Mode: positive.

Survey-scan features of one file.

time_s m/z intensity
580 171.994 1.6e1
580 185.986 1.5e1
580 258.888 1.4e1
581 201.005 2.0e1
582 143.957 2.3e1
582 100.009 9.8e0
583 258.888 1.4e1
584 117.963 1.3e1
584 130.966 5.1e1
584 156.961 9.0e0
585 201.009 2.0e1
585 184.991 1.8e1
585 154.993 3.8e1
585 115.966 2.6e1
585 111.520 2.3e1
585 158.006 1.5e1
586 140.992 1.5e1
586 142.960 1.3e1
587 303.888 1.3e1
588 165.988 1.4e1
589 140.956 9.1e0
589 101.507 9.1e0
590 139.988 4.0e1
590 143.964 2.5e1
591 111.984 2.0e1
591 102.093 1.7e1
591 159.965 1.5e1
592 128.950 3.9e1
592 117.962 1.3e1
592 113.016 1.3e1
592 100.507 3.6e1
594 114.973 1.4e1
595 113.019 1.6e1
595 115.965 2.5e1
595 111.984 2.1e1
595 112.518 1.9e1
596 144.979 8.1e0
596 110.525 7.1e0
596 142.961 1.3e1
596 149.958 1.1e1
597 303.879 1.7e1
598 184.985 2.4e1
598 102.089 1.4e1
598 142.992 1.4e1
598 182.983 2.6e1
599 130.969 4.6e1
599 139.991 3.3e1
599 137.981 1.2e1
600 143.961 2.3e1
601 282.914 7.1e0
602 117.962 1.0e1
602 101.011 7.1e0
602 115.965 2.8e1
603 416.221 7.1e0
603 201.008 2.6e1
604 130.967 5.2e1
604 165.988 9.1e0
604 112.960 1.5e1
604 100.958 9.1e0
605 182.981 3.1e1
605 100.010 1.4e1
605 101.505 7.1e0
606 171.995 1.3e1
606 144.982 1.0e1
607 114.974 1.2e1
607 140.960 1.0e1
608 154.994 3.2e1
608 143.958 2.5e1
608 184.983 2.3e1
609 100.509 4.1e1
609 112.516 2.2e1
609 145.924 1.1e1
609 112.972 1.0e1
610 191.180 1.8e1
610 303.891 1.1e1
612 115.963 2.3e1
613 113.016 1.6e1
613 140.952 9.4e0
613 101.072 1.4e1
614 184.986 2.2e1
614 142.960 1.4e1
615 135.119 1.6e1
615 191.179 1.5e1
615 361.322 8.1e0
615 111.982 2.6e1
616 110.018 5.3e1
616 337.239 2.6e1
616 169.982 2.0e1
616 100.012 1.3e1
616 405.340 8.1e0
616 112.956 1.6e1
616 368.646 1.2e1
617 699.360 4.3e1
617 695.399 2.4e1
617 101.011 1.0e1
617 149.955 7.1e0
617 497.312 5.1e1
617 659.364 4.7e1
617 390.320 4.1e1
617 366.147 3.6e1
617 346.294 2.8e1
617 158.002 1.2e1
618 360.316 2.6e1
618 160.966 7.1e0
618 515.320 1.2e1
619 367.151 5.0e1
620 143.960 2.3e1
620 261.227 2.2e1
621 404.341 3.1e1
621 569.250 1.5e1
621 114.969 9.1e0
621 204.969 7.1e0
622 128.953 4.8e1
622 381.267 4.6e1
622 151.097 1.5e1
622 243.889 1.0e1
622 241.886 3.4e1
622 110.518 9.1e0
622 101.505 8.1e0
622 239.898 7.1e0
623 376.305 2.1e1
623 391.322 1.5e1
623 124.957 7.1e0
623 186.960 4.8e1
623 154.996 2.9e1
623 101.072 9.1e0
623 382.267 8.1e0
624 111.985 2.2e1
624 376.315 2.2e1
624 149.958 7.8e0
625 143.963 2.6e1
625 425.283 1.2e1
625 151.092 1.1e1
625 165.990 1.0e1
625 159.966 2.2e1
625 135.119 1.0e1
626 139.990 4.3e1
626 184.986 2.9e1
626 114.013 1.0e1
627 140.991 1.6e1
628 182.980 3.0e1
628 243.888 1.5e1
629 130.013 7.1e0
629 102.090 1.3e1
630 111.978 1.9e1
631 493.283 1.0e1
631 110.018 4.5e1
631 186.964 4.4e1
631 143.960 2.9e1
631 452.249 1.7e1
633 130.967 4.2e1
633 182.986 3.0e1
633 243.891 1.4e1
633 515.334 1.7e1
633 223.992 8.1e0
634 115.965 3.1e1
634 366.144 1.5e1
634 101.010 1.0e1
634 733.305 1.0e1
634 368.652 9.3e0
634 286.125 9.1e0
634 142.988 8.0e0
635 117.957 1.7e1
635 309.205 9.1e0
635 112.956 2.0e1
636 159.969 1.8e1
636 699.361 4.5e1
636 366.648 8.1e0
637 335.261 4.8e1
637 112.961 1.6e1
637 140.998 1.3e1
638 477.288 4.3e1
638 335.256 4.2e1
638 261.224 2.9e1
638 169.980 1.3e1
638 125.974 7.1e0
638 595.295 2.3e1
638 478.282 1.0e1
639 139.988 4.3e1
639 241.890 3.1e1
639 112.518 2.0e1
640 128.953 5.1e1
640 171.997 1.4e1
640 186.954 3.7e1
640 100.012 1.7e1
640 243.884 1.3e1
641 130.968 4.3e1
641 140.995 2.1e1
641 153.978 1.0e1
641 478.276 9.6e0
642 184.986 2.5e1
643 139.992 3.8e1
643 303.881 1.2e1
644 110.523 8.1e0
645 158.003 9.9e0
645 145.927 8.4e0
646 169.982 1.3e1
646 140.960 9.4e0
646 101.069 1.1e1
647 111.983 2.5e1
648 113.016 2.1e1
648 153.979 1.2e1
649 117.962 1.5e1
649 182.980 3.1e1
649 140.996 1.8e1
650 520.259 2.6e1
651 169.978 1.3e1
651 165.993 1.1e1
652 143.963 3.4e1
652 114.969 9.2e0
653 110.520 7.3e0
653 182.190 7.1e0
654 139.988 4.2e1
654 130.010 1.0e1
655 111.524 2.5e1
655 101.069 1.0e1
656 182.980 3.7e1
656 243.887 1.5e1
656 112.520 1.9e1
657 113.014 2.0e1
657 171.992 1.5e1
657 140.954 1.0e1
657 101.509 8.1e0
657 577.276 1.3e1
657 102.096 1.0e1
658 154.992 2.8e1
658 128.955 3.9e1
658 115.963 2.5e1
658 242.889 9.1e0
659 186.961 4.5e1
659 101.073 1.1e1
659 140.998 1.6e1
660 348.145 1.7e1
660 165.986 1.1e1
660 182.986 3.9e1
661 184.989 3.0e1
661 100.013 1.1e1
661 279.065 9.1e0
661 233.153 7.1e0
661 577.280 2.3e1
661 140.993 1.8e1
662 137.985 9.8e0
662 101.506 7.1e0
663 241.891 3.4e1
664 171.993 1.3e1
664 110.522 8.1e0
664 163.993 7.1e0
665 142.963 1.1e1
665 186.961 5.1e1
666 101.073 1.4e1
666 113.014 2.3e1
666 201.012 1.6e1
666 169.980 1.3e1
667 303.883 1.2e1
667 115.964 2.8e1
668 559.180 3.4e1
668 142.992 8.7e0
669 558.167 3.6e1
669 467.122 1.5e1
669 117.961 1.5e1
669 102.092 1.2e1
669 125.970 7.1e0
670 527.242 3.3e1
670 101.069 1.1e1
670 239.893 9.1e0
670 128.952 4.3e1
670 130.967 3.4e1
670 469.229 3.3e1
671 163.992 7.1e0
671 558.178 3.4e1
671 337.279 2.0e1
671 259.208 1.1e1
671 100.007 1.1e1
672 241.887 2.8e1
672 115.967 2.5e1
673 112.517 2.1e1
673 140.993 1.9e1
673 144.980 1.1e1
673 165.982 1.0e1
674 182.978 2.5e1
674 159.964 1.5e1
674 241.890 3.1e1
675 186.962 4.5e1
675 111.520 3.0e1
675 452.246 2.5e1
675 542.315 8.1e0
675 140.958 1.4e1
675 278.625 1.0e1
675 289.625 8.1e0
677 139.989 4.0e1
677 632.199 3.5e1
677 115.963 2.9e1
677 114.970 1.0e1
677 130.008 9.1e0
677 125.970 9.1e0
677 637.199 2.4e1
677 156.995 7.4e0
678 412.215 1.8e1
678 143.961 3.0e1
678 537.305 1.2e1
679 561.270 2.2e1
679 619.271 1.6e1
679 240.099 1.6e1
679 633.199 4.5e1
679 102.090 1.7e1
679 101.509 1.1e1
679 601.263 9.1e0
679 126.964 7.1e0
680 580.296 3.8e1
680 101.073 1.3e1
680 186.957 4.5e1
681 635.197 3.9e1
681 128.952 3.3e1
681 561.262 2.0e1
681 337.269 1.6e1
681 634.216 1.3e1
681 101.070 1.2e1
681 201.011 1.1e1
681 142.986 9.1e0
682 115.968 2.8e1
682 124.964 8.1e0
682 102.094 1.1e1
683 243.888 1.7e1
683 258.905 1.3e1
683 171.986 7.1e0
684 145.955 1.4e1
684 178.997 7.1e0
685 182.984 3.0e1
685 139.987 5.3e1
685 101.074 1.3e1
685 102.088 1.2e1
685 156.994 1.2e1
686 143.964 3.5e1
686 334.248 3.0e1
687 527.243 2.5e1
687 144.981 1.0e1
688 558.175 3.8e1
688 102.091 1.2e1
688 505.262 3.7e1
688 128.956 3.6e1
689 111.520 3.4e1
689 128.951 3.0e1
689 529.246 1.5e1
690 452.243 2.8e1
690 117.956 1.1e1
690 1011.532 7.4e0
691 130.969 3.1e1
691 259.208 2.4e1
691 287.628 2.1e1
691 542.316 1.7e1
691 489.263 3.5e1
691 527.238 3.4e1
691 559.174 3.0e1
691 523.376 1.2e1
691 163.990 1.0e1
692 507.272 3.5e1
692 366.372 1.4e1
692 201.005 1.0e1
692 101.007 8.1e0
692 110.018 5.2e1
692 130.971 2.2e1
692 243.887 1.5e1
692 258.892 1.4e1
692 288.632 1.2e1
692 110.521 9.1e0
692 443.183 8.1e0
692 289.629 7.1e0
693 282.099 1.0e1
694 144.979 9.1e0
694 100.007 8.1e0
694 184.988 3.4e1
694 538.305 1.3e1
694 633.186 1.0e1
695 113.014 1.7e1
695 111.970 1.1e1
695 185.988 1.1e1
695 453.243 8.1e0
695 139.987 4.5e1
695 261.223 3.3e1
695 115.966 3.2e1
695 354.280 3.2e1
696 182.980 2.7e1
696 102.089 1.1e1
696 184.984 3.5e1
697 537.304 3.4e1
697 581.294 9.1e0
697 204.137 8.1e0
697 112.519 2.1e1
697 366.371 1.8e1
698 241.885 2.8e1
698 157.996 8.1e0
698 111.519 3.8e1
698 354.276 2.9e1
698 633.200 1.7e1
698 144.989 7.6e0
699 579.292 4.9e1
699 101.070 1.4e1
699 165.982 1.4e1
701 117.959 1.1e1
701 102.090 1.1e1
